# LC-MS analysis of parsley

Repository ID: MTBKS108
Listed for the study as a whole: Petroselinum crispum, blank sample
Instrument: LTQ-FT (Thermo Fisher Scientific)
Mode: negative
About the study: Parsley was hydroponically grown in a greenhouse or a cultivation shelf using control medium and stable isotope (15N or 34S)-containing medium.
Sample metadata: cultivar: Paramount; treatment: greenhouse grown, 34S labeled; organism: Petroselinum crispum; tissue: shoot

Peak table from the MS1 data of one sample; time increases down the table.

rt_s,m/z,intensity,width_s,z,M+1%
2695,549.2199,2.3e4,23,1,34
2695,526.1909,1.7e4,12,-,-
2697,383.1353,9.8e4,16,1,17
2697,417.1772,6.6e4,22,1,22
2697,835.3610,5.1e4,18,1,44
2697,587.1990,4.6e4,16,1,32
2697,1093.3637,3.9e4,14,1,46
2697,419.1929,3.8e4,23,1,24
2697,877.2995,2.9e4,16,1,42
2697,855.3876,2.5e4,18,1,45
2697,415.1251,2.2e4,16,-,-
2697,1351.3645,1.9e4,12,1,57
2700,631.2251,7.7e4,14,1,32
2700,841.4082,3.2e4,16,1,54
2700,738.1883,2.6e4,18,1,43
2700,369.1196,2.5e4,18,-,-
2700,587.2352,2.1e4,15,1,28
2700,429.1771,2.0e4,14,-,-
2700,475.1827,2.0e4,16,-,-
2700,631.1888,1.8e4,18,-,-
2702,623.1411,5.8e4,15,1,30
2702,1203.3793,3.8e4,13,1,60
2704,463.2191,7.5e4,15,1,24
2704,680.1460,7.4e4,15,1,32
2704,683.1833,5.0e4,13,1,29
2704,678.1505,5.0e4,13,1,39
2704,943.4030,4.8e4,35,1,48
2704,881.4028,2.9e4,15,1,47
2704,1179.4368,2.9e4,13,1,49
2704,729.3920,2.4e4,17,1,36
2706,559.1675,8.1e4,19,1,27
2706,727.3031,4.4e4,13,1,33
2706,963.3717,3.8e4,13,1,48
2706,477.1984,3.2e4,15,1,22
2706,581.5933,2.3e4,37,-,-
2706,526.2044,2.1e4,40,-,-
2706,881.3666,1.9e4,13,1,39
2706,1289.4533,1.8e4,10,1,56
2708,687.2142,7.4e4,14,1,29
2708,539.2271,2.9e4,14,1,22
2708,597.3134,2.3e4,15,-,-
2708,581.6038,2.2e4,24,-,-
2708,613.1782,2.1e4,21,1,26
2708,650.0264,2.0e4,17,-,-
2708,1042.4908,1.9e4,10,1,51
2708,1107.4144,1.8e4,12,1,55
2708,865.4084,1.7e4,10,1,45
2710,967.4398,9.5e4,10,1,46
2710,891.4241,5.3e4,10,1,47
2710,566.2459,4.3e4,14,1,27
2710,1053.5136,4.1e4,10,1,51
2710,465.2713,4.1e4,17,1,19
2710,526.2149,1.7e4,19,-,-
2710,371.2080,1.7e4,12,-,-
2710,779.3243,1.7e4,15,1,34
2712,589.2507,6.2e4,13,1,26
2712,919.4193,6.0e4,13,1,45
2712,935.4135,4.2e4,14,1,42
2712,1007.4348,2.1e4,11,-,-
2712,531.1726,1.9e4,16,-,-
2714,603.1937,3.9e4,16,1,28
2714,813.2008,3.2e4,34,-,-
2714,923.2473,2.5e4,13,1,50
2714,991.4405,1.9e4,15,1,42
2714,875.3561,1.8e4,19,1,43
2714,557.1517,1.8e4,19,1,39
2716,733.2197,7.7e4,15,1,30
2716,589.2901,7.0e4,13,1,16
2716,665.3424,5.0e4,13,1,31
2716,767.2047,4.6e4,34,1,33
2716,769.3864,3.2e4,15,1,34
2716,650.0362,1.8e4,16,-,-
2719,395.1925,8.8e4,6,-,-
2719,371.1715,3.8e4,17,1,13
2719,977.4445,3.3e4,19,1,46
2719,585.1830,3.1e4,17,1,26
2719,579.1365,2.9e4,15,-,-
2719,669.2407,2.8e4,15,1,35
2719,415.1615,2.4e4,17,-,-
2719,747.2721,2.0e4,21,1,35
2721,629.1727,7.8e4,15,1,26
2721,661.2715,1.9e4,17,1,41
2721,727.3757,1.8e4,13,1,48
2723,635.1258,8.6e4,17,1,30
2723,1017.4401,7.2e4,13,1,53
2723,811.3609,2.6e4,13,1,32
2723,675.2510,2.0e4,17,1,35
2723,667.1518,1.9e4,15,-,-
2725,779.2339,9.9e4,15,1,32
2725,653.1517,5.1e4,20,1,33
2725,485.1670,3.7e4,15,1,25
2725,547.2039,3.7e4,15,1,30
2725,883.3815,3.4e4,13,1,40
2725,827.2975,3.2e4,13,1,31
2725,651.2673,2.9e4,17,-,-
2725,1247.3123,2.7e4,11,1,55
2725,813.3769,2.0e4,15,1,37
2727,1019.4557,8.3e4,15,1,45
2727,699.3812,6.5e4,15,1,45
2727,697.1623,4.2e4,17,1,33
